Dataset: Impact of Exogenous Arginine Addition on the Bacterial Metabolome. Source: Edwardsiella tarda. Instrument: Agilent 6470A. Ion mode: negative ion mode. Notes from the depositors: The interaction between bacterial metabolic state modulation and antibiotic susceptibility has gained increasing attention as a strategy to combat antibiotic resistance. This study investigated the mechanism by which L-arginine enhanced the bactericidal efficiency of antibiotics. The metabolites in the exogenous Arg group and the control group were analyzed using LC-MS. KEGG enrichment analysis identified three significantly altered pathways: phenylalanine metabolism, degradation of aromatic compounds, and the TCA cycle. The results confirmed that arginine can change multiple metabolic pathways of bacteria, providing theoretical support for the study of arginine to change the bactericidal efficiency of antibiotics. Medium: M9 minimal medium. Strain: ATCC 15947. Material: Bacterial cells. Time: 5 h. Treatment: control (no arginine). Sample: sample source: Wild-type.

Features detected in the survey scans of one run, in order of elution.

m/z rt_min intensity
262.9758 6.02 5.4e6
365.0233 6.02 3.0e6
385.0298 6.02 2.1e6
302.9847 6.03 4.1e6
272.9966 6.03 3.3e6
348.9916 6.03 3.2e6
281.9463 6.03 2.9e6
297.0374 6.03 2.8e6
177.0547 6.03 2.1e6
340.9863 6.03 2.0e6
181.0860 6.03 1.3e6
487.0014 6.03 1.1e6
195.0066 6.03 8.8e5
366.9297 6.03 8.8e5
267.9670 6.03 8.3e5
279.0060 6.04 4.4e6
399.0078 6.04 3.5e6
431.0144 6.04 3.3e6
413.0242 6.04 3.0e6
352.9857 6.04 2.0e6
477.0370 6.04 1.7e6
159.1015 6.04 1.2e6
328.9033 6.04 1.2e6
459.0468 6.04 1.0e6
185.0809 6.04 7.7e5
487.0411 6.04 7.3e5
242.9857 6.05 4.3e6
354.9827 6.05 2.0e6
344.9799 6.05 1.4e6
259.1547 6.05 1.3e6
483.0271 6.05 1.2e6
182.1176 6.05 1.2e6
193.9511 6.05 1.1e6
326.9028 6.05 8.4e5
357.9212 6.05 7.6e5
284.9727 6.05 7.4e5
145.0858 6.06 2.2e6
286.9761 6.06 1.7e6
356.0230 6.06 9.0e5
351.0441 6.07 1.5e6
307.0007 6.08 4.7e6
152.0341 6.08 3.5e6
222.9990 6.08 3.2e6
216.9883 6.08 2.8e6
251.0106 6.08 1.7e6
174.9974 6.08 1.6e6
249.0147 6.08 1.5e6
379.0389 6.08 1.3e6
501.0178 6.08 1.1e6
301.0475 6.08 1.1e6
259.0189 6.08 9.5e5
511.0037 6.08 7.3e5
165.0546 6.09 5.3e6
383.0139 6.09 4.6e6
206.9876 6.09 3.3e6
369.0349 6.09 3.3e6
303.0066 6.09 3.2e6
335.0131 6.09 3.0e6
298.9943 6.09 2.7e6
384.9924 6.09 2.5e6
255.0056 6.09 2.4e6
291.0824 6.09 1.4e6
275.0127 6.09 1.3e6
163.0753 6.09 1.1e6
365.8874 6.09 9.7e5
333.0534 6.09 8.3e5
387.0257 6.10 5.6e6
401.0043 6.10 5.3e6
300.9911 6.10 4.2e6
275.0534 6.10 2.2e6
293.0034 6.10 2.1e6
498.2470 6.10 2.0e6
411.0263 6.10 1.6e6
519.0086 6.10 9.0e5
480.2360 6.10 8.1e5
252.9029 6.10 7.7e5
245.0199 6.10 7.6e5
368.9982 6.11 5.2e6
207.0655 6.11 4.7e6
311.0121 6.11 2.7e6
397.0295 6.11 2.4e6
496.2313 6.11 9.8e5
343.0390 6.11 9.6e5
359.0320 6.11 9.0e5
291.0254 6.11 8.2e5
154.0498 6.11 6.8e5
248.9949 6.12 3.8e6
269.0030 6.12 3.5e6
252.9900 6.12 3.3e6
288.9911 6.12 2.7e6
261.0153 6.12 1.8e6
265.1076 6.12 1.1e6
185.1174 6.13 5.6e6
236.0956 6.13 4.1e6
254.9857 6.13 3.5e6
202.9928 6.13 3.0e6
299.0259 6.13 3.0e6
377.0228 6.13 1.7e6
322.9771 6.13 1.1e6
565.0326 6.13 8.0e5
396.8905 6.13 7.8e5
324.9914 6.14 4.1e6
283.0006 6.14 3.7e6
267.0056 6.14 3.0e6
238.9939 6.14 2.8e6
317.0219 6.14 1.9e6
297.0159 6.14 1.7e6
289.0271 6.14 8.0e5
294.9817 6.15 4.5e6
315.0069 6.15 2.9e6
287.0118 6.15 2.8e6
401.0412 6.15 2.2e6
292.0068 6.15 1.3e6
324.0327 6.15 1.1e6
390.9836 6.15 8.5e5
334.9777 6.15 6.5e5
296.1474 6.16 4.0e6
262.9939 6.16 4.0e6
250.1420 6.16 2.2e6
338.0123 6.16 1.6e6
159.1015 6.16 1.4e6
269.0212 6.16 1.3e6
367.0387 6.16 1.1e6
214.0866 6.16 1.0e6
247.0536 6.16 9.8e5
211.0178 6.16 9.6e5
236.9948 6.17 4.2e6
386.9890 6.17 2.8e6
339.1805 6.17 1.8e6
284.9805 6.17 1.6e6
163.0390 6.17 1.4e6
469.2198 6.17 1.1e6
436.9695 6.17 1.1e6
521.0062 6.17 8.4e5
515.0346 6.17 7.9e5
240.9898 6.18 3.2e6
331.0007 6.18 2.8e6
417.0360 6.18 1.5e6
371.0139 6.19 4.2e6
329.0030 6.19 3.8e6
135.0438 6.19 3.6e6
403.0201 6.19 3.3e6
203.0317 6.19 2.6e6
216.1023 6.19 2.4e6
277.0095 6.19 2.3e6
290.9872 6.19 2.3e6
246.9806 6.19 2.3e6
310.9943 6.19 2.2e6
263.0120 6.19 2.0e6
306.9820 6.19 1.6e6
411.0454 6.19 1.1e6
260.9159 6.19 9.8e5
447.0267 6.20 3.2e6
309.0157 6.20 1.6e6
270.1708 6.20 1.5e6
529.0120 6.20 7.9e5
399.0452 6.20 6.8e5
223.0970 6.21 4.7e6
343.0187 6.21 2.3e6
207.9668 6.21 1.6e6
491.0147 6.21 1.4e6
197.0193 6.21 1.1e6
383.0501 6.21 1.0e6
533.0253 6.21 8.6e5
415.0203 6.22 4.0e6
199.0968 6.22 2.7e6
545.0246 6.22 1.5e6
527.0342 6.22 1.5e6
267.0851 6.22 1.3e6
460.1059 6.22 1.0e6
356.9798 6.22 8.0e5
252.9029 6.22 7.3e5
353.0037 6.23 3.6e6
361.0099 6.23 3.5e6
312.9911 6.23 2.7e6
184.9150 6.23 2.3e6
429.0359 6.23 2.1e6
495.0277 6.23 2.0e6
443.0331 6.23 1.2e6
325.0285 6.23 1.1e6
475.0398 6.23 8.5e5
521.0430 6.23 8.0e5
419.0321 6.24 3.6e6
363.0069 6.24 3.1e6
365.0038 6.24 3.1e6
416.9986 6.24 2.9e6
209.0940 6.24 1.7e6
273.1706 6.24 1.1e6
301.0282 6.24 8.6e5
385.0101 6.25 3.4e6
381.0349 6.25 1.3e6
371.0320 6.25 7.5e5
389.0045 6.26 4.3e6
281.0018 6.26 3.7e6
278.9871 6.26 3.3e6
347.0130 6.26 2.3e6
304.0066 6.26 1.5e6
349.0286 6.26 1.5e6
413.0414 6.26 9.8e5
378.9826 6.26 9.7e5
473.0425 6.26 7.8e5
394.9762 6.26 7.6e5
320.9973 6.27 4.5e6
284.9974 6.27 4.0e6
316.9858 6.27 2.6e6
229.0086 6.27 2.5e6
292.9852 6.27 2.5e6
327.0063 6.27 2.5e6
350.0122 6.27 2.1e6
421.9416 6.27 1.5e6
336.0331 6.27 1.4e6
281.1426 6.27 1.0e6
414.9836 6.27 8.6e5
406.0196 6.27 8.5e5
249.9634 6.27 7.4e5
268.9837 6.28 4.8e6
295.0001 6.28 3.0e6
344.9971 6.28 3.0e6
296.9807 6.28 9.8e5
104.9526 6.28 8.3e5
312.9727 6.29 3.4e6
445.0107 6.29 2.5e6
392.9979 6.29 2.0e6
307.0179 6.29 2.0e6
270.9809 6.29 1.9e6
408.1398 6.29 1.5e6
557.0243 6.29 1.1e6
415.0560 6.29 9.9e5
237.1102 6.30 5.2e6
326.9881 6.30 4.7e6
367.0193 6.30 2.5e6
305.0977 6.30 1.2e6
327.0250 6.30 1.2e6
132.9413 6.30 8.4e5
437.0226 6.31 5.3e6
418.9951 6.31 4.0e6
465.0170 6.31 3.9e6
451.0385 6.31 3.2e6
408.9914 6.31 2.9e6
382.9949 6.31 2.7e6
463.0214 6.31 2.7e6
266.9861 6.31 2.6e6
481.0115 6.31 2.5e6
435.0265 6.31 2.5e6
350.9882 6.31 2.4e6
479.0331 6.31 2.4e6
342.9822 6.31 2.2e6
258.9809 6.31 2.1e6
425.0237 6.31 1.9e6
147.0439 6.31 1.9e6
369.0168 6.31 1.8e6
498.2470 6.31 1.8e6
375.0263 6.31 1.6e6
328.9857 6.31 1.4e6
339.0241 6.31 1.4e6
480.2362 6.31 1.3e6
407.0328 6.31 1.3e6
509.0430 6.31 1.2e6
455.0334 6.31 1.1e6
465.0358 6.31 9.4e5
588.8974 6.31 8.1e5
112.9622 6.31 7.9e5
460.9862 6.31 7.9e5
221.0812 6.32 4.0e6
332.9977 6.32 3.4e6
319.0178 6.32 2.1e6
439.0197 6.32 1.9e6
467.0329 6.32 1.8e6
461.0429 6.32 1.4e6
289.0690 6.32 1.2e6
443.0520 6.32 7.8e5
214.1440 6.33 1.5e6
457.0303 6.33 1.5e6
555.0281 6.33 9.2e5
310.0140 6.34 3.6e6
449.0051 6.34 2.9e6
384.1788 6.34 2.6e6
523.0396 6.34 9.2e5
433.0108 6.35 5.1e6
455.0134 6.35 5.0e6
346.9938 6.35 3.4e6
338.9879 6.35 3.4e6
406.9948 6.35 3.4e6
417.0164 6.35 3.2e6
343.0000 6.35 2.7e6
393.0170 6.35 2.5e6
463.0015 6.35 2.4e6
443.0142 6.35 2.3e6
430.9948 6.35 2.3e6
529.0301 6.35 2.2e6
427.0200 6.35 2.2e6
436.9857 6.35 2.0e6
425.0044 6.35 1.9e6
513.0178 6.35 1.9e6
459.0083 6.35 1.9e6
433.0472 6.35 1.8e6
499.0021 6.35 1.8e6
267.1210 6.35 1.6e6
511.0394 6.35 1.6e6
497.0046 6.35 1.6e6
478.9951 6.35 1.5e6
507.0271 6.35 1.4e6
388.9853 6.35 1.4e6
561.0379 6.35 1.4e6
421.0290 6.35 1.3e6
509.0046 6.35 1.2e6
512.9978 6.35 1.2e6
563.0134 6.35 1.1e6
505.0316 6.35 1.1e6
293.0220 6.35 1.0e6
541.0110 6.35 1.0e6
577.0312 6.35 9.9e5
439.0393 6.35 9.2e5
134.0459 6.35 8.7e5
378.1505 6.36 5.1e6
374.9886 6.36 4.5e6
440.9976 6.36 3.8e6
451.0014 6.36 3.8e6
473.0037 6.36 3.5e6
322.9935 6.36 3.4e6
325.0088 6.36 3.3e6
439.0012 6.36 3.1e6
497.0237 6.36 3.0e6
415.0010 6.36 2.8e6
197.0194 6.36 2.6e6
345.0159 6.36 2.5e6
166.0498 6.36 2.3e6
428.9981 6.36 2.2e6
379.0197 6.36 2.1e6
359.0134 6.36 2.1e6
409.0109 6.36 2.1e6
225.1488 6.36 1.9e6
436.9696 6.36 1.9e6
495.0076 6.36 1.9e6
493.0112 6.36 1.8e6
398.9886 6.36 1.8e6
434.9891 6.36 1.7e6
451.0204 6.36 1.7e6
409.0295 6.36 1.5e6
475.0011 6.36 1.4e6
463.0390 6.36 1.4e6
473.0239 6.36 1.4e6
441.0359 6.36 1.4e6
389.0226 6.36 1.4e6
525.0179 6.36 1.3e6
491.0332 6.36 1.3e6
493.0303 6.36 1.2e6
351.0257 6.36 1.1e6
514.1252 6.36 1.1e6
489.0367 6.36 1.1e6
326.1278 6.36 1.1e6
193.0896 6.36 1.0e6
115.8206 6.36 8.5e5
305.0024 6.37 4.3e6
469.0288 6.37 4.0e6
379.0007 6.37 3.6e6
337.0093 6.37 3.3e6
397.0101 6.37 3.3e6
280.9846 6.37 3.2e6
413.0042 6.37 3.2e6
403.0006 6.37 3.2e6
453.0173 6.37 3.1e6
380.9977 6.37 2.9e6
515.0140 6.37 2.7e6
395.0132 6.37 2.6e6
313.0099 6.37 2.6e6
375.0066 6.37 2.5e6
446.1380 6.37 2.4e6
477.0170 6.37 2.3e6
387.0070 6.37 2.3e6
429.0166 6.37 2.3e6
257.1754 6.37 2.2e6
399.0255 6.37 2.2e6
300.1342 6.37 2.1e6
483.0445 6.37 1.9e6
459.0268 6.37 1.8e6
466.9953 6.37 1.8e6
391.0201 6.37 1.7e6
441.0174 6.37 1.7e6
464.9979 6.37 1.6e6
531.0079 6.37 1.6e6
458.9886 6.37 1.6e6
489.0172 6.37 1.4e6
541.0308 6.37 1.2e6
482.9739 6.37 1.2e6
559.0412 6.37 1.1e6
361.0288 6.37 1.1e6
539.0339 6.37 1.0e6
548.9976 6.37 8.9e5
390.9822 6.37 8.6e5
453.0354 6.37 8.6e5
411.0076 6.38 2.6e6
449.0229 6.38 2.4e6
511.0015 6.38 1.2e6
469.2198 6.38 1.1e6
360.9914 6.39 2.2e6
249.1103 6.39 2.2e6
485.0237 6.39 2.2e6
427.0015 6.39 2.1e6
183.1380 6.39 2.0e6
